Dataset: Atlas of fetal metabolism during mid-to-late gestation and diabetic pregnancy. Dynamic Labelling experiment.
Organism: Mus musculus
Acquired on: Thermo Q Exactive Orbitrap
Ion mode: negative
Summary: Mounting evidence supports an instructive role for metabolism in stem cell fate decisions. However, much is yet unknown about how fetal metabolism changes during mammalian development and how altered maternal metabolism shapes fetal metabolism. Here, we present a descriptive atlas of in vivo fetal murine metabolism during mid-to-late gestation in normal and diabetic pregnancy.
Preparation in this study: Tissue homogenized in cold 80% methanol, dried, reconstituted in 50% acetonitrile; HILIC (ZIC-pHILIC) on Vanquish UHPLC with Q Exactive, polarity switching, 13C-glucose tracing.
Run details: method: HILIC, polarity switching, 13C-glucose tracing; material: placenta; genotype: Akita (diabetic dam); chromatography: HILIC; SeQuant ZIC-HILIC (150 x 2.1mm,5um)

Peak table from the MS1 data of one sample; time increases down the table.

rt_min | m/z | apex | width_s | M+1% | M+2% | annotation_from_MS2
3.47 | 89.0263 | 4.1e5 | 30 | - | - |
3.47 | 189.0539 | 3.2e5 | 23 | - | - |
3.47 | 89.0134 | 2.1e5 | 20 | - | - |
3.52 | 89.0228 | 1.5e8 | 23 | 4 | 2 |
3.52 | 92.0328 | 2.3e7 | 27 | 0 | 1 |
3.52 | 90.0261 | 7.2e6 | 13 | 13 | 2 |
3.52 | 87.0072 | 6.6e5 | 27 | 6 | 21 |
3.52 | 76.9685 | 3.9e5 | 23 | - | - |
3.58 | 187.0403 | 6.3e6 | 27 | 8 | 2 |
3.58 | 186.0439 | 1.6e6 | 23 | 11 | 31 |
3.58 | 190.0503 | 1.3e6 | 27 | 5 | - |
3.58 | 89.0271 | 2.3e5 | 23 | - | - |
3.64 | 94.9790 | 2.1e6 | 97 | - | - |
3.81 | 164.0700 | 6.5e6 | 10 | 9 | - |
3.81 | 152.0006 | 1.9e6 | 20 | 3 | 4 |
3.81 | 147.0435 | 5.1e5 | 10 | - | - |
3.81 | 119.0333 | 2.6e5 | 20 | - | - |
3.81 | 249.0479 | 2.5e5 | 10 | - | - |
3.86 | 146.9643 | 6.0e5 | 13 | - | - |
3.86 | 112.0500 | 2.1e5 | 23 | - | - |
3.91 | 94.9791 | 1.8e6 | 13 | - | - |
3.97 | 217.0815 | 2.0e5 | 37 | 10 | - |
4.03 | 111.0184 | 1.0e6 | 20 | 5 | - |
4.03 | 150.0115 | 4.5e5 | 26 | 5 | 5 |
4.03 | 243.0608 | 2.9e5 | 23 | 10 | - |
4.03 | 126.9034 | 2.5e5 | 14 | - | - |
4.14 | 157.0115 | 9.2e5 | 20 | 4 | - |
4.19 | 130.0857 | 8.3e6 | 10 | - | - |
4.19 | 135.0295 | 5.2e6 | 20 | 5 | - |
4.25 | 128.0337 | 1.9e6 | 30 | 6 | - |
4.25 | 146.0442 | 9.8e5 | 27 | 6 | - |
4.36 | 130.0857 | 1.5e7 | 29 | 6 | - |
4.36 | 124.9899 | 1.6e6 | 13 | - | - |
4.36 | 189.0389 | 7.9e5 | 20 | 8 | - |
4.41 | 193.0702 | 3.5e5 | 23 | 8 | - |
4.41 | 204.9117 | 2.3e5 | 69 | - | - |
4.47 | 185.0205 | 6.5e5 | 26 | 5 | - |
4.47 | 75.0072 | 2.2e5 | 19 | - | - |
4.57 | 129.0177 | 3.7e6 | 19 | 5 | - |
4.57 | 148.0421 | 2.7e6 | 16 | 4 | 4 |
4.57 | 191.0182 | 1.8e6 | 19 | 6 | 1 |
4.57 | 85.0279 | 2.2e5 | 19 | - | - |
4.62 | 289.0541 | 6.2e5 | 21 | 12 | - |
4.62 | 305.0279 | 2.4e5 | 24 | 11 | 7 |
4.68 | 267.0722 | 1.6e7 | 21 | 11 | 1 |
4.68 | 184.0963 | 8.0e5 | 18 | 9 | - |
4.68 | 406.1323 | 3.1e5 | 18 | 17 | - |
4.73 | 94.9791 | 2.6e6 | 61 | - | - |
4.73 | 384.1506 | 2.0e5 | 18 | 18 | - |
4.78 | 116.0700 | 1.1e7 | 24 | 5 | - |
4.78 | 203.0811 | 5.8e6 | 15 | 12 | - |
4.78 | 169.0966 | 2.2e6 | 27 | 7 | - |
4.78 | 178.0705 | 1.4e6 | 24 | 7 | 1 |
4.78 | 300.0380 | 4.5e5 | 54 | 9 | - |
4.78 | 225.0630 | 4.0e5 | 15 | 12 | - |
4.78 | 241.0371 | 2.5e5 | 18 | 14 | - |
4.78 | 173.0551 | 2.1e5 | 18 | 6 | - |
4.83 | 152.9941 | 4.5e5 | 15 | - | - |
4.83 | 175.0708 | 2.9e5 | 18 | 7 | - |
4.83 | 102.0544 | 2.8e5 | 27 | 6 | - |
4.83 | 196.0270 | 2.2e5 | 21 | - | - |
4.88 | 101.0592 | 5.3e5 | 1120 | - | - |
4.93 | 151.0244 | 8.4e6 | 18 | 6 | - |
4.97 | 105.0177 | 6.0e5 | 16 | 4 | - |
4.97 | 179.0545 | 4.1e5 | 18 | 6 | - |
5.14 | 94.9791 | 2.1e6 | 13 | - | - |
5.19 | 168.0762 | 3.3e5 | 20 | 7 | - |
5.19 | 88.0388 | 2.8e5 | 16 | - | - |
5.19 | 146.0806 | 2.1e5 | 20 | 6 | - |
5.25 | 204.9117 | 3.8e5 | 39 | - | - |
5.25 | 181.0272 | 3.2e5 | 27 | 4 | 5 |
5.25 | 242.0769 | 3.0e5 | 20 | 9 | - |
5.30 | 116.0700 | 8.2e6 | 17 | 5 | - |
5.30 | 243.0609 | 1.2e6 | 17 | 9 | 1 | Pseudouridine, C9H12N2O6 [M-H]-
5.41 | 80.9153 | 5.9e5 | 13 | - | - |
5.41 | 78.9173 | 4.8e5 | 13 | - | - |
5.41 | 276.8523 | 3.1e5 | 33 | - | - |
5.47 | 220.8858 | 1.4e6 | 33 | - | - |
5.47 | 173.0076 | 1.3e6 | 23 | 6 | - |
5.47 | 292.8263 | 2.5e5 | 23 | - | - |
5.47 | 150.0404 | 2.2e5 | 20 | - | - |
5.47 | 358.7976 | 2.1e5 | 30 | - | - |
5.53 | 139.9828 | 3.6e5 | 16 | - | - |
5.53 | 128.0700 | 2.0e5 | 17 | - | - |
5.58 | 180.0650 | 5.6e6 | 13 | 10 | - |
5.58 | 218.0210 | 1.2e6 | 13 | 9 | 6 |
5.58 | 202.0470 | 2.1e5 | 16 | - | - |
5.64 | 142.9969 | 4.0e5 | 33 | 5 | - |
5.64 | 111.0184 | 2.9e5 | 19 | - | - |
5.64 | 287.0508 | 2.5e5 | 19 | 11 | - |
5.64 | 253.9979 | 2.1e5 | 13 | - | - |
5.69 | 135.0282 | 1.2e7 | 16 | 4 | 1 |
5.69 | 167.0195 | 5.6e6 | 13 | 5 | - |
5.74 | 108.9004 | 3.2e6 | 13 | - | - |
5.74 | 110.8975 | 2.2e6 | 13 | - | - |
5.74 | 90.9343 | 8.8e5 | 16 | - | - |
5.74 | 92.9265 | 7.0e5 | 10 | - | - |
5.74 | 210.9998 | 6.9e5 | 13 | - | - |
5.74 | 94.9235 | 4.6e5 | 10 | - | - |
5.74 | 226.9949 | 4.4e5 | 13 | - | - |
5.74 | 112.8944 | 3.3e5 | 10 | - | - |
5.74 | 92.9312 | 2.7e5 | 16 | - | - |
5.74 | 246.0558 | 2.7e5 | 16 | - | - |
5.74 | 172.8799 | 2.7e5 | 16 | - | - |
5.74 | 113.9502 | 2.4e5 | 16 | - | - |
5.74 | 75.0072 | 2.2e5 | 16 | - | - |
5.80 | 114.0544 | 3.4e6 | 19 | 5 | - |
5.80 | 95.9842 | 1.6e6 | 39 | - | - |
5.80 | 282.0831 | 1.6e6 | 19 | 11 | 1 |
5.80 | 145.0126 | 1.2e6 | 13 | 5 | - |
5.80 | 245.0418 | 1.2e6 | 16 | 6 | - |
5.80 | 134.9241 | 4.1e5 | 26 | - | - |
5.80 | 310.7923 | 2.3e5 | 23 | - | - |
5.80 | 228.8465 | 2.0e5 | 23 | - | - |
5.85 | 151.0595 | 2.8e5 | 16 | - | - |
5.85 | 320.0387 | 2.5e5 | 16 | - | - |
5.90 | 204.9117 | 3.0e5 | 25 | - | - |
5.96 | 220.8858 | 3.0e6 | 30 | 2 | 13 |
5.96 | 94.9790 | 2.6e6 | 129 | - | - |
5.96 | 292.8263 | 1.6e6 | 30 | 2 | 28 |
5.96 | 138.9398 | 9.4e5 | 30 | - | - |
5.96 | 276.8523 | 8.4e5 | 27 | - | - |
5.96 | 374.7713 | 8.4e5 | 27 | 4 | 36 |
5.96 | 358.7976 | 5.7e5 | 25 | - | - |
5.96 | 336.8158 | 5.0e5 | 30 | - | - |
5.96 | 301.8264 | 4.3e5 | 27 | - | - |
5.96 | 430.7374 | 3.2e5 | 19 | - | - |
5.96 | 414.7637 | 2.7e5 | 19 | - | - |
5.96 | 182.9297 | 2.5e5 | 77 | - | - |
5.96 | 285.8527 | 2.3e5 | 27 | - | - |
5.96 | 156.9503 | 2.2e5 | 27 | - | - |
6.01 | 101.0228 | 3.4e6 | 10 | - | - |
6.01 | 173.0915 | 1.8e6 | 13 | 7 | - |
6.01 | 72.9682 | 1.2e6 | 40 | - | - |
6.06 | 242.0325 | 3.9e5 | 12 | - | - |
6.12 | 280.1024 | 6.1e5 | 15 | 13 | - |
6.12 | 169.0966 | 5.5e5 | 36 | 10 | - |
6.12 | 102.0544 | 4.8e5 | 14 | - | - |
6.12 | 360.8729 | 3.8e5 | 21 | - | - |
6.12 | 130.0493 | 2.7e5 | 21 | - | - |
6.12 | 160.0598 | 2.3e5 | 15 | - | - |
6.16 | 195.0494 | 2.8e7 | 11 | 7 | 1 |
6.16 | 101.0228 | 1.2e7 | 14 | 4 | 1 |
6.16 | 160.9478 | 2.9e6 | 30 | 2 | 7 |
6.16 | 156.9892 | 2.8e6 | 17 | 4 | 7 |
6.16 | 222.0968 | 2.8e6 | 17 | 9 | - |
6.16 | 200.9791 | 2.3e6 | 17 | 6 | 7 |
6.16 | 276.8911 | 1.6e6 | 17 | 5 | 21 |
6.16 | 241.0105 | 1.5e6 | 14 | 9 | 7 |
6.16 | 262.1283 | 1.3e6 | 14 | 13 | - |
6.16 | 180.0052 | 1.1e6 | 17 | - | - |
6.16 | 572.0770 | 1.1e6 | 14 | 20 | - |
6.16 | 73.0280 | 9.5e5 | 17 | - | - |
6.16 | 376.8467 | 8.9e5 | 17 | - | - |
6.16 | 238.9351 | 7.8e5 | 17 | 5 | 14 |
6.16 | 160.0962 | 6.1e5 | 17 | 9 | - |
6.16 | 134.0456 | 5.8e5 | 14 | - | - |
6.16 | 146.0806 | 5.3e5 | 17 | - | - |
6.16 | 83.0123 | 4.7e5 | 17 | - | - |
6.16 | 177.0388 | 4.6e5 | 11 | - | - |
6.16 | 256.9458 | 4.6e5 | 17 | - | - |
6.16 | 290.0868 | 4.3e5 | 14 | - | - |
6.16 | 378.9222 | 4.3e5 | 17 | 11 | 26 |
6.16 | 300.9355 | 4.3e5 | 17 | - | - |
6.16 | 437.0232 | 4.2e5 | 14 | - | - |
6.16 | 141.0152 | 4.1e5 | 17 | - | - |
6.16 | 294.9015 | 3.8e5 | 17 | - | - |
6.16 | 338.8910 | 3.8e5 | 17 | - | - |
6.16 | 197.0206 | 3.7e5 | 14 | - | - |
6.16 | 233.0054 | 3.6e5 | 11 | - | - |
6.16 | 138.9786 | 3.2e5 | 17 | - | - |
6.16 | 260.9172 | 2.9e5 | 17 | - | - |
6.16 | 71.0123 | 2.7e5 | 17 | - | - |
6.16 | 378.8447 | 2.5e5 | 17 | - | - |
6.16 | 278.9277 | 2.4e5 | 17 | - | - |
6.16 | 225.0366 | 2.4e5 | 14 | - | - |
6.16 | 610.0325 | 2.1e5 | 14 | - | - |
6.16 | 285.5350 | 2.0e5 | 11 | - | - |
6.16 | 165.9895 | 2.0e5 | 17 | - | - |
6.16 | 240.9718 | 2.0e5 | 17 | - | - |
6.16 | 340.9663 | 2.0e5 | 14 | - | - |
6.21 | 308.0972 | 4.7e6 | 14 | 13 | 2 |
6.21 | 158.1170 | 2.6e6 | 17 | 7 | - |
6.21 | 298.1128 | 9.1e5 | 11 | - | - |
6.21 | 99.0436 | 6.7e5 | 17 | - | - |
6.21 | 346.0527 | 4.9e5 | 14 | - | - |
6.21 | 198.9998 | 3.6e5 | 17 | - | - |
6.21 | 179.0545 | 3.3e5 | 14 | - | - |
6.21 | 292.0661 | 2.9e5 | 14 | - | - |
6.21 | 144.1013 | 2.8e5 | 17 | - | - |
6.21 | 220.1176 | 2.1e5 | 20 | - | - |
6.21 | 226.0109 | 2.0e5 | 14 | - | - |
6.25 | 118.0494 | 1.7e7 | 14 | 4 | - |
6.25 | 288.1187 | 7.3e5 | 11 | - | - |
6.25 | 331.0702 | 7.3e5 | 11 | - | - |
6.25 | 74.0232 | 5.9e5 | 14 | - | - |
6.25 | 72.0076 | 4.3e5 | 11 | - | - |
6.25 | 401.9050 | 4.2e5 | 14 | - | - |
6.25 | 258.0372 | 3.5e5 | 8 | - | - |
6.25 | 293.9177 | 2.8e5 | 11 | - | - |
